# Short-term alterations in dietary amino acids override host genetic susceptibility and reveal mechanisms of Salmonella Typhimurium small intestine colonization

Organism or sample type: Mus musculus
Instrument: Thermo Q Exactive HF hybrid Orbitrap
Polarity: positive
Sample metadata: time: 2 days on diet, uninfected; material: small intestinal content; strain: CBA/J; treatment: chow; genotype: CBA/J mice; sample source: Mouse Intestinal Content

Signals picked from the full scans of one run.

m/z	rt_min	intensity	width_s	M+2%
531.3100	1.65	1.9e7	9	-
532.3135	1.66	5.5e6	8	-
247.1081	1.75	5.8e6	5	-
247.1080	1.80	6.8e6	1	-
347.2981	1.81	2.5e8	4	2
229.0975	1.84	6.5e6	1	-
564.3564	1.85	1.1e7	4	5
397.1791	1.85	8.3e6	5	5
229.0975	1.86	7.9e6	3	4
247.1079	1.87	6.0e7	4	4
493.2085	1.87	2.0e7	4	8
123.0552	1.92	4.3e6	2	-
195.1229	1.93	7.4e6	7	-
123.0553	1.94	5.4e6	2	-
123.0553	1.96	5.1e6	3	-
471.2814	1.97	6.9e6	9	4
550.3409	2.01	7.5e6	15	5
515.3151	2.12	1.4e7	12	3
520.3398	2.20	8.4e6	13	-
496.3398	2.22	1.5e7	12	5
139.0502	2.37	2.7e7	2	-
500.3038	2.40	3.3e7	16	4
496.2726	2.40	1.1e7	14	-
514.2833	2.40	7.3e6	14	-
580.3512	2.40	4.4e6	17	-
517.3305	2.40	6.0e7	18	-
139.0502	2.40	4.3e7	2	1
518.3340	2.42	1.7e7	18	3
489.3104	2.46	6.4e6	10	-
464.2829	2.48	2.0e7	19	5
482.2934	2.48	1.3e7	20	-
531.3098	2.48	5.9e7	16	5
500.2492	2.51	8.0e6	9	-
243.1340	2.54	3.9e6	3	-
503.3149	2.60	7.9e6	15	-
74.0964	2.77	4.2e6	4	-
74.0964	2.84	5.9e6	4	-
74.0964	2.86	5.9e6	3	-
74.0964	2.90	5.0e6	4	-
495.2875	2.91	3.9e6	11	-
493.2808	2.93	7.7e7	11	-
536.3246	3.14	4.0e6	19	-
1031.5903	3.17	3.3e7	16	-
279.1703	3.17	7.2e6	9	-
1033.5953	3.17	7.2e6	16	10
438.2387	3.17	5.1e6	24	-
1048.6167	3.17	4.3e6	16	-
533.3254	3.18	3.5e8	19	-
535.3313	3.18	1.6e7	19	-
534.3285	3.20	1.1e8	19	-
516.2991	3.20	7.1e7	19	4
480.2779	3.20	5.2e7	23	4
498.2884	3.20	3.8e7	19	-
535.3214	3.20	1.4e7	19	-
318.1812	3.20	7.8e6	10	-
462.2671	3.20	5.4e6	19	-
1032.5934	3.21	2.0e7	16	-
531.3100	3.25	1.7e7	19	-
514.2834	3.25	5.6e6	19	-
184.0639	3.25	1.1e7	6	4
114.0661	3.27	1.1e7	1	-
245.1860	3.28	1.9e7	7	-
114.0662	3.29	5.1e7	1	-
114.0662	3.30	9.3e7	1	-
433.1340	3.32	6.6e6	5	-
114.0661	3.32	3.1e8	2	-
227.1251	3.33	3.0e7	1	-
115.0694	3.34	2.4e7	2	-
114.0660	3.37	6.3e8	2	-
114.0660	3.39	6.8e8	1	-
114.0660	3.40	6.8e8	3	-
629.3575	3.40	7.8e6	13	-
114.0660	3.41	6.9e8	1	-
227.1250	3.41	1.2e8	4	-
115.0631	3.41	7.8e6	9	-
94.0654	3.41	5.8e6	3	-
529.2941	3.42	4.0e6	14	6
94.0654	3.43	5.7e6	5	-
114.0660	3.44	6.6e8	3	-
539.3226	3.45	4.4e6	16	-
115.0694	3.46	2.7e7	1	-
114.0661	3.49	4.7e8	1	-
114.0661	3.51	3.5e8	1	-
114.0661	3.52	2.3e8	3	-
447.0920	3.53	6.1e6	7	-
330.2385	3.56	7.7e6	7	-
1033.5952	3.69	1.2e7	17	-
533.3490	3.69	4.9e6	7	-
133.3306	3.70	4.3e6	16	-
499.2918	3.72	1.5e7	19	-
518.3054	3.75	4.5e6	20	-
533.3253	3.78	7.8e8	20	5
498.2883	3.78	5.3e7	20	-
133.3291	3.78	5.2e6	12	-
516.2990	3.78	9.7e7	21	4
104.1070	3.78	2.6e7	1	-
462.2671	3.78	1.8e7	19	-
1031.5901	3.79	5.8e7	17	-
1048.6165	3.79	2.0e7	17	-
104.1070	3.80	8.7e7	1	-
